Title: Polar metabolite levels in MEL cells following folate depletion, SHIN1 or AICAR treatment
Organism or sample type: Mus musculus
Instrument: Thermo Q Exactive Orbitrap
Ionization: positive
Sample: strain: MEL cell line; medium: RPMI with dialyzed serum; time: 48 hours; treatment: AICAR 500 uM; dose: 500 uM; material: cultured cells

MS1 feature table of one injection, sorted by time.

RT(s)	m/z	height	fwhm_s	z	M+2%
1088	708.760	4.3e5	10	-	-
1088	144.933	4.1e5	7	-	-
1088	668.742	3.7e5	10	-	-
1088	770.759	2.5e5	10	-	-
1088	518.787	1.0e6	9	-	-
1089	478.795	2.0e6	10	-	-
1089	456.813	1.0e6	10	-	-
1089	228.910	6.7e5	16	-	-
1089	540.795	6.6e5	9	-	-
1089	602.796	6.1e5	9	-	-
1089	580.814	6.0e5	10	-	-
1089	562.777	5.6e5	10	-	-
1089	686.777	5.0e5	11	-	-
1089	664.795	5.0e5	11	-	-
1089	624.777	4.8e5	10	-	-
1089	690.723	3.6e5	10	-	-
1089	730.742	3.1e5	11	-	-
1089	684.715	2.8e5	11	-	-
1089	752.723	2.7e5	9	-	-
1091	496.831	8.0e5	10	1	15
1091	518.813	7.3e5	9	1	16
1091	600.733	5.0e5	10	-	-
1091	662.733	3.1e5	10	-	-
1091	346.851	2.8e5	10	-	-
1091	748.776	2.4e5	13	-	-
1091	434.831	1.4e6	11	1	-
1091	534.761	5.1e5	9	-	-
1091	480.793	2.7e5	9	-	-
1092	412.848	8.2e5	11	1	16
1092	558.831	7.6e5	14	-	-
1092	618.769	3.9e5	10	-	-
1092	702.751	3.5e5	9	-	-
1092	578.751	3.0e5	11	-	-
1092	724.733	2.4e5	10	-	-
1093	494.769	1.3e6	9	1	21
1093	328.866	1.2e6	11	1	13
1093	284.876	7.2e5	11	-	-
1093	240.886	5.7e5	11	-	-
1093	534.787	5.0e5	9	1	22
1093	80.954	5.0e5	22	-	-
1093	596.788	4.7e5	10	-	-
1093	556.769	4.2e5	10	-	-
1093	616.706	3.5e5	9	-	-
1093	680.768	3.0e5	11	-	-
1093	640.750	2.9e5	11	-	-
1094	512.805	6.6e5	10	-	-
1095	428.797	1.5e6	10	1	25
1095	450.805	1.0e6	9	1	18
1095	472.787	6.2e5	10	1	24
1095	574.805	6.0e5	11	-	-
1095	244.884	5.2e5	16	-	-
1095	550.735	3.2e5	7	-	-
1095	572.743	2.9e5	10	-	-
1095	634.743	2.7e5	10	-	-
1095	594.725	2.7e5	10	-	-
1095	656.725	2.6e5	10	-	-
1095	696.743	2.5e5	9	-	-
1095	718.725	2.4e5	9	-	-
1095	324.830	9.7e5	11	1	9
1096	366.822	2.0e6	10	1	20
1096	444.771	1.0e6	10	1	32
1096	344.840	9.9e5	12	1	-
1096	510.743	8.9e5	9	-	-
1096	428.822	7.1e5	12	-	-
1096	488.761	5.4e5	10	1	34
1096	526.717	5.4e5	11	-	-
1096	590.780	5.4e5	13	-	-
1096	612.761	4.4e5	11	-	-
1096	550.761	4.3e5	10	-	-
1096	610.699	2.6e5	7	-	-
1096	512.741	2.6e5	9	-	-
1098	404.778	1.4e6	11	1	27
1098	466.779	6.4e5	11	-	-
1098	460.745	4.9e5	10	-	-
1098	566.734	3.2e5	10	-	-
1098	164.898	2.9e5	17	-	-
1098	444.796	6.3e5	13	-	-
1099	382.796	1.5e6	13	1	30
1099	528.779	5.5e5	11	-	-
1099	504.735	4.1e5	11	1	35
1099	542.691	3.2e5	12	-	-
1099	422.750	3.1e5	12	-	-
1099	322.858	2.6e5	14	-	-
1099	420.752	8.4e5	12	-	-
1099	520.709	2.5e5	12	-	-
1101	340.804	7.2e5	12	-	-
1101	606.754	4.2e5	14	-	-
1101	628.735	3.2e5	13	-	-
1101	644.709	3.0e5	14	-	-
1101	360.814	8.4e5	14	1	-
1102	260.858	1.1e6	16	-	-
1102	544.753	5.1e5	12	1	-
1102	482.753	4.6e5	12	1	-
1102	160.910	2.8e5	9	-	-
1102	476.719	2.4e5	10	-	-
1102	300.812	1.5e6	15	1	-
1102	398.770	8.2e5	14	1	39
1103	96.928	1.4e6	22	-	-
1103	354.780	1.3e6	13	1	35
1103	138.920	5.2e5	30	-	-
1103	338.832	3.7e5	12	-	-
1103	560.727	3.3e5	13	-	-
1103	498.727	2.7e5	13	-	-
1103	362.812	2.6e5	14	-	-
1105	232.842	1.5e6	16	-	-
1105	376.788	7.7e5	13	1	38
1105	460.770	5.6e5	13	1	-
1105	234.840	5.1e5	15	-	-
1105	180.872	4.7e5	17	-	-
1105	436.726	3.5e5	13	-	-
1105	622.727	3.0e5	13	-	-
1105	314.787	1.9e6	13	1	36
1105	476.744	2.9e5	13	1	-
1106	276.832	1.2e6	14	1	30
1106	414.744	4.3e5	13	1	37
1106	370.754	3.9e5	15	1	49
1109	250.892	5.1e5	3	-	-
1109	306.858	3.4e5	3	-	-
1112	243.981	6.9e5	31	-	-
1114	198.923	3.1e5	29	-	-
1118	277.095	2.6e5	34	-	-
1123	184.074	3.8e5	126	-	-
1132	250.892	3.9e5	24	-	-
1135	89.107	2.4e5	90	-	-
1141	128.954	1.7e6	35	-	-
1141	171.149	9.2e5	69	-	-
1141	184.920	2.5e5	35	-	-
1148	189.179	1.6e6	126	1	-
1148	276.196	5.9e5	120	-	-
1148	143.040	5.6e5	36	-	-
1159	143.040	5.4e5	16	-	-
1178	214.091	5.5e5	116	-	-
1178	128.107	5.4e5	101	-	-
1196	175.119	5.6e5	102	-	-
1196	194.085	4.4e5	114	-	-
1196	190.108	3.4e5	113	-	-
1196	226.180	2.5e5	116	-	-
1198	239.139	1.1e6	114	1	-
1210	234.077	1.5e6	101	1	-
1225	374.904	3.3e5	75	-	-
1228	351.938	2.7e5	62	-	-
1228	198.001	2.4e5	117	-	-
1234	144.982	1.8e6	26	1	47
1235	148.061	2.7e5	11	-	-
1237	234.918	6.1e5	11	-	-
1237	274.910	3.5e5	8	-	-
1243	274.910	5.6e5	3	-	-
1243	340.882	3.0e5	3	-	-
